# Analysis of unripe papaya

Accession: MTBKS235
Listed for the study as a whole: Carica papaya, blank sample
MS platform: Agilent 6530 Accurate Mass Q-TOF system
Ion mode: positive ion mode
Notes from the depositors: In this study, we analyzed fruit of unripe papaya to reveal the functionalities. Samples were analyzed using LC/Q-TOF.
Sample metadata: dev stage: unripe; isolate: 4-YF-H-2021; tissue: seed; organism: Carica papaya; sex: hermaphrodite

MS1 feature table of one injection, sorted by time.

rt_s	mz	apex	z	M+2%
2276	444.384	1.8e3	-	-
2277	405.301	1.3e3	-	-
2277	356.279	1.3e3	1	-
2277	759.216	1.3e3	-	-
2279	179.068	1.3e3	-	-
2279	279.154	2.1e3	-	-
2280	760.205	1.2e3	-	-
2281	834.232	3.3e3	-	-
2282	115.085	2.4e3	-	-
2283	684.562	1.3e3	-	-
2284	107.070	1.3e3	-	-
2284	616.457	1.2e3	-	-
2284	833.233	3.6e3	-	-
2284	172.096	2.1e3	-	-
2284	427.371	2.9e3	1	-
2284	130.049	1.5e3	-	-
2285	444.389	2.1e3	1	-
2285	659.411	1.2e3	-	-
2285	244.188	2.2e3	-	-
2285	489.392	1.5e3	-	-
2285	663.454	1.3e3	1	-
2285	172.094	1.8e3	-	-
2285	670.557	1.4e3	-	-
2285	783.656	2.3e3	1	-
2286	726.614	1.5e3	-	-
2289	310.307	1.5e3	-	-
2290	381.299	1.3e3	-	-
2291	342.306	1.6e3	-	-
2291	267.265	1.4e3	-	-
2291	714.581	1.2e3	1	-
2292	628.373	1.7e3	-	-
2292	312.358	1.3e3	-	-
2292	659.402	1.5e3	-	-
2294	616.450	1.4e3	-	-
2295	742.627	2.3e3	-	-
2296	783.657	2.0e3	1	-
2296	130.049	1.3e3	-	-
2296	427.370	2.9e3	-	-
2297	740.630	1.5e3	-	-
2297	364.252	1.4e3	-	-
2297	674.482	1.5e3	-	-
2297	726.616	1.5e3	1	-
2297	572.426	1.2e3	-	-
2297	428.375	1.3e3	-	-
2298	172.096	2.0e3	-	-
2298	535.396	1.5e3	-	-
2298	516.418	1.3e3	1	-
2298	684.565	1.2e3	1	-
2298	364.257	1.3e3	-	-
2299	488.390	3.7e3	1	-
2299	427.372	3.0e3	-	-
2299	228.193	3.6e3	-	-
2300	663.455	1.5e3	-	-
2301	364.251	1.5e3	-	-
2302	513.386	1.5e3	-	-
2302	758.214	1.5e3	-	-
2302	449.328	1.2e3	-	-
2302	686.196	3.6e3	1	-
2302	628.368	1.3e3	-	-
2302	516.415	1.2e3	-	-
2302	631.188	1.2e3	-	-
2304	663.461	1.3e3	-	-
2304	155.150	1.3e3	-	-
2304	427.308	1.3e3	-	-
2304	740.633	1.3e3	-	-
2306	433.327	1.8e3	-	-
2306	172.096	2.3e3	-	-
2306	244.186	1.3e3	-	-
2306	59.058	1.5e3	-	-
2307	279.157	2.6e3	1	-
2307	244.190	1.5e3	-	-
2307	491.373	1.5e3	2	-
2307	572.429	1.3e3	1	-
2308	114.092	1.2e3	-	-
2310	364.254	1.6e3	-	-
2310	740.633	1.4e3	-	-
2310	663.457	1.3e3	-	-
2311	684.561	1.2e3	-	-
2312	427.308	1.3e3	-	-
2312	244.188	1.6e3	-	-
2312	605.441	1.3e3	-	-
2312	193.143	1.3e3	-	-
2312	726.613	1.3e3	-	-
2312	344.284	1.2e3	-	-
2314	489.393	1.4e3	-	-
2315	226.176	1.8e3	-	-
2317	172.095	2.1e3	-	-
2318	663.458	1.4e3	-	-
2318	336.319	1.3e3	-	-
2318	512.417	1.3e3	-	-
2318	312.359	1.5e3	-	-
2320	836.229	1.2e3	-	-
2320	452.321	1.2e3	-	-
2320	428.375	1.2e3	-	-
2320	740.631	1.2e3	-	-
2321	447.346	1.4e3	-	-
2321	663.460	1.4e3	-	-
2321	230.245	1.3e3	-	-
2322	279.154	1.9e3	-	-
2322	405.297	1.5e3	-	-
2323	279.157	2.4e3	-	-
2324	547.397	1.2e3	1	-
2325	740.632	1.3e3	-	-
2326	452.316	1.4e3	-	-
2327	874.258	1.2e3	-	-
2329	447.343	1.6e3	-	-
2329	572.424	1.9e3	-	-
2329	572.430	1.4e3	-	-
2329	684.557	1.2e3	-	-
2330	449.328	1.5e3	-	-
2331	547.395	1.6e3	-	-
2331	663.454	1.2e3	-	-
2332	836.230	1.4e3	-	-
2332	230.245	1.4e3	-	-
2332	452.316	1.3e3	-	-
2333	363.250	1.2e3	-	-
2334	688.497	3.2e3	-	-
2335	689.498	1.5e3	-	-
2338	244.188	1.4e3	-	-
2338	155.150	1.3e3	-	-
2340	688.504	1.6e3	-	-
2340	312.359	1.4e3	-	-
2342	444.389	1.4e3	-	-
2343	684.548	1.3e3	-	-
2346	656.527	1.2e3	1	-
2347	494.563	1.6e3	-	-
2347	641.582	1.5e3	-	-
2347	452.317	1.2e3	-	-
2347	640.581	2.9e3	-	-
2347	279.156	2.4e3	-	-
2347	340.390	2.3e3	-	-
2347	130.157	1.9e3	-	-
2347	992.821	1.4e3	-	-
2348	494.559	1.5e3	-	-
2349	369.426	2.5e3	-	-
2349	172.096	2.0e3	-	-
2350	244.190	1.3e3	-	-
2350	226.178	1.9e3	-	-
2351	122.095	1.3e3	-	-
2351	433.326	1.2e3	-	-
2351	398.229	3.0e3	-	-
2351	171.147	2.9e3	-	-
2352	172.098	1.9e3	-	-
2352	447.342	1.4e3	-	-
2352	934.770	3.7e3	1	-
2352	684.548	1.9e3	1	-
2352	444.392	1.6e3	-	-
2352	873.258	1.4e3	-	-
2352	726.612	1.4e3	-	-
2352	427.371	2.9e3	-	-
2352	369.423	2.9e3	-	-
2352	684.541	2.0e3	-	-
2352	449.329	1.3e3	-	-
2353	663.457	1.3e3	-	-
2353	991.818	1.9e3	-	-
2354	230.244	1.3e3	-	-
2354	114.090	1.3e3	-	-
2354	193.142	1.3e3	-	-
2355	685.202	1.4e3	-	-
2357	873.259	1.3e3	-	-
2357	686.197	1.3e3	-	-
2357	172.097	1.8e3	-	-
2358	502.405	1.3e3	1	-
2358	935.774	1.3e3	-	-
2359	163.130	3.2e3	-	-
2359	452.327	1.3e3	-	-
2359	640.573	1.2e3	-	-
2359	992.811	1.4e3	-	-
2361	610.569	1.4e3	1	-
2361	740.629	1.3e3	-	-
2362	449.333	1.3e3	-	-
2362	524.447	1.2e3	-	-
2362	874.259	1.2e3	-	-
2363	377.264	3.5e3	1	-
2363	172.094	1.7e3	-	-
2363	836.229	1.4e3	-	-
2365	340.389	2.5e3	-	-
2365	155.147	1.3e3	-	-
2366	112.086	2.0e3	-	-
2366	480.421	1.4e3	-	-
2366	244.188	1.3e3	-	-
2367	684.544	1.7e3	-	-
2370	449.331	1.3e3	-	-
2371	436.394	1.9e3	-	-
2372	873.258	1.4e3	-	-
2372	312.358	1.4e3	-	-
2374	392.365	1.8e3	-	-
2375	155.147	1.2e3	-	-
2375	663.462	1.3e3	-	-
2376	759.213	1.7e3	-	-
2376	449.328	1.5e3	-	-
2377	528.411	1.4e3	-	-
2378	485.423	1.2e3	-	-
2378	226.179	1.3e3	-	-
2380	244.188	1.6e3	-	-
2380	663.459	1.5e3	1	-
2380	836.230	1.2e3	1	-
2381	696.633	1.3e3	-	-
2381	516.418	1.5e3	-	-
2381	489.391	1.3e3	-	-
